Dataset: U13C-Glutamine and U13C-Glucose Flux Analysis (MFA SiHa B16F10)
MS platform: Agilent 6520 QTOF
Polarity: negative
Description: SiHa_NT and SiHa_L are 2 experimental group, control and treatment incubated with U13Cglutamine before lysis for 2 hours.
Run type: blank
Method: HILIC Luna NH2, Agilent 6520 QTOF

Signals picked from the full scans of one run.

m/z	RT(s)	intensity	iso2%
261.131	1252	1.3e3	-
563.852	1252	1.3e3	-
463.277	1252	1.1e3	-
417.876	1252	9.9e2	-
374.857	1252	9.7e2	-
350.917	1253	1.4e3	-
477.289	1253	9.5e2	-
211.082	1254	1.2e3	-
217.104	1254	1.1e3	-
625.826	1254	9.6e2	-
519.333	1255	1.0e3	-
372.970	1256	1.7e3	-
198.956	1256	1.7e3	-
594.784	1256	1.4e3	-
459.310	1256	1.2e3	-
582.815	1256	1.1e3	-
503.839	1257	1.4e3	-
433.293	1257	1.3e3	-
404.236	1257	1.1e3	-
296.884	1258	9.6e2	-
498.854	1258	9.4e2	-
448.990	1259	1.4e3	-
564.851	1260	1.1e3	-
361.907	1261	1.7e3	-
489.296	1261	1.1e3	-
941.724	1261	9.8e2	-
637.784	1262	1.6e3	-
460.974	1262	1.5e3	-
261.131	1262	1.2e3	-
330.909	1262	1.1e3	-
211.077	1262	9.7e2	-
358.003	1262	9.3e2	-
146.030	1263	1.2e3	-
537.951	1263	1.1e3	-
866.739	1263	1.0e3	-
256.959	1263	9.4e2	-
198.999	1264	1.5e3	-
320.892	1264	1.5e3	-
522.847	1264	1.0e3	-
482.892	1264	9.7e2	-
276.933	1265	1.9e3	-
276.881	1265	1.8e3	-
329.033	1265	1.7e3	-
248.977	1265	1.2e3	-
703.800	1265	9.6e2	-
462.969	1265	9.3e2	-
193.057	1266	1.9e3	-
360.936	1266	1.3e3	-
217.103	1266	1.0e3	-
490.800	1267	1.4e3	-
473.291	1267	1.1e3	-
698.798	1267	1.0e3	-
444.949	1268	1.8e3	-
318.151	1268	1.5e3	-
270.945	1268	1.1e3	-
486.880	1268	9.9e2	-
331.000	1269	2.1e3	-
270.940	1269	1.1e3	-
444.872	1269	1.1e3	-
674.805	1269	1.0e3	-
255.234	1269	9.4e2	-
477.286	1269	9.3e2	-
357.998	1269	9.2e2	-
597.828	1270	1.7e3	-
666.820	1270	1.2e3	-
663.789	1270	1.1e3	-
728.799	1270	1.0e3	-
829.771	1270	9.6e2	-
382.908	1271	2.0e3	-
355.999	1271	9.8e2	-
522.847	1271	9.4e2	-
519.327	1272	1.2e3	-
576.828	1272	1.1e3	-
806.774	1272	1.0e3	-
435.974	1272	9.4e2	-
195.039	1273	2.0e3	-
702.797	1273	1.7e3	-
295.894	1273	1.3e3	-
356.004	1273	1.2e3	-
256.964	1273	1.1e3	-
724.798	1273	9.7e2	-
788.769	1273	9.4e2	-
314.884	1274	1.6e3	-
248.974	1274	1.2e3	-
360.931	1274	1.1e3	-
211.081	1274	9.8e2	-
235.925	1274	9.5e2	-
522.927	1274	9.1e2	-
198.960	1275	1.6e3	-
176.931	1275	1.3e3	-
553.822	1275	1.1e3	-
191.027	1275	1.0e3	-
778.778	1276	1.3e3	-
680.799	1276	1.1e3	-
300.971	1276	1.0e3	-
498.857	1276	1.0e3	-
263.109	1276	9.9e2	-
448.265	1276	9.2e2	-
648.820	1277	1.8e3	-
208.938	1277	1.2e3	-
291.105	1277	1.1e3	-
777.776	1277	1.1e3	-
460.970	1278	1.5e3	-
490.805	1278	1.5e3	-
288.952	1278	1.2e3	-
294.997	1278	1.2e3	-
486.872	1278	1.0e3	-
320.892	1279	1.5e3	-
390.970	1279	1.3e3	-
432.836	1279	1.2e3	-
612.791	1279	9.2e2	-
199.001	1280	1.3e3	-
255.238	1280	9.3e2	-
708.789	1281	1.2e3	-
741.765	1281	1.1e3	-
519.334	1281	1.0e3	-
116.967	1282	1.5e3	-
563.856	1283	1.6e3	-
595.819	1283	1.5e3	-
404.234	1283	1.0e3	-
703.807	1283	9.6e2	-
235.112	1284	1.2e3	-
463.278	1284	1.0e3	-
211.079	1284	9.7e2	-
354.957	1285	1.7e3	-
263.103	1285	1.4e3	-
209.071	1285	1.0e3	-
331.002	1286	1.8e3	-
516.854	1286	1.6e3	-
361.192	1286	1.4e3	-
175.960	1286	1.1e3	-
400.864	1287	1.5e3	-
597.826	1287	1.5e3	-
437.972	1287	1.2e3	-
345.016	1288	1.7e3	-
865.736	1288	1.3e3	-
332.891	1288	9.8e2	-
625.820	1289	1.2e3	-
564.851	1289	1.1e3	-
350.913	1289	1.1e3	-
649.822	1289	1.1e3	-
473.295	1289	1.0e3	-
647.822	1290	1.6e3	-
597.834	1290	1.3e3	-
261.129	1290	1.3e3	-
999.921	1290	1.2e3	-
294.991	1290	1.1e3	-
378.913	1290	9.6e2	-
956.976	1292	9.5e2	-
271.098	1293	1.5e3	-
459.835	1293	1.1e3	-
314.983	1293	1.0e3	-
176.938	1294	1.3e3	-
256.963	1294	1.3e3	-
606.813	1294	1.3e3	-
295.891	1295	1.6e3	-
345.018	1295	1.6e3	-
314.892	1295	1.4e3	-
788.764	1295	9.8e2	-
576.828	1295	9.8e2	-
285.096	1296	2.0e3	-
432.269	1296	1.5e3	-
146.030	1296	1.2e3	-
248.975	1296	1.2e3	-
277.127	1296	9.8e2	-
360.933	1297	1.2e3	-
498.854	1297	1.1e3	-
698.793	1297	1.1e3	-
255.235	1297	9.6e2	-
355.856	1297	9.5e2	-
727.798	1298	1.8e3	-
805.775	1298	1.6e3	-
597.827	1298	1.6e3	-
503.836	1298	1.5e3	-
356.002	1298	1.4e3	-
334.148	1298	1.3e3	-
358.000	1298	1.2e3	-
361.904	1299	1.2e3	-
208.937	1299	1.1e3	-
318.512	1299	1.0e3	-
743.770	1299	1.0e3	-
235.923	1299	9.7e2	-
519.332	1299	9.4e2	-
516.849	1300	1.7e3	-
461.294	1300	1.1e3	-
330.908	1300	1.0e3	-
882.753	1301	1.3e3	-
358.004	1301	1.2e3	-
582.815	1301	1.1e3	-
666.823	1302	1.7e3	-
355.998	1302	1.1e3	-
320.888	1303	1.6e3	-
829.768	1303	1.1e3	-
157.126	1303	9.2e2	-
620.828	1304	1.9e3	-
175.958	1304	1.5e3	-
433.290	1304	1.3e3	-
254.957	1304	1.0e3	-
177.040	1305	1.7e3	-
516.843	1305	1.4e3	-
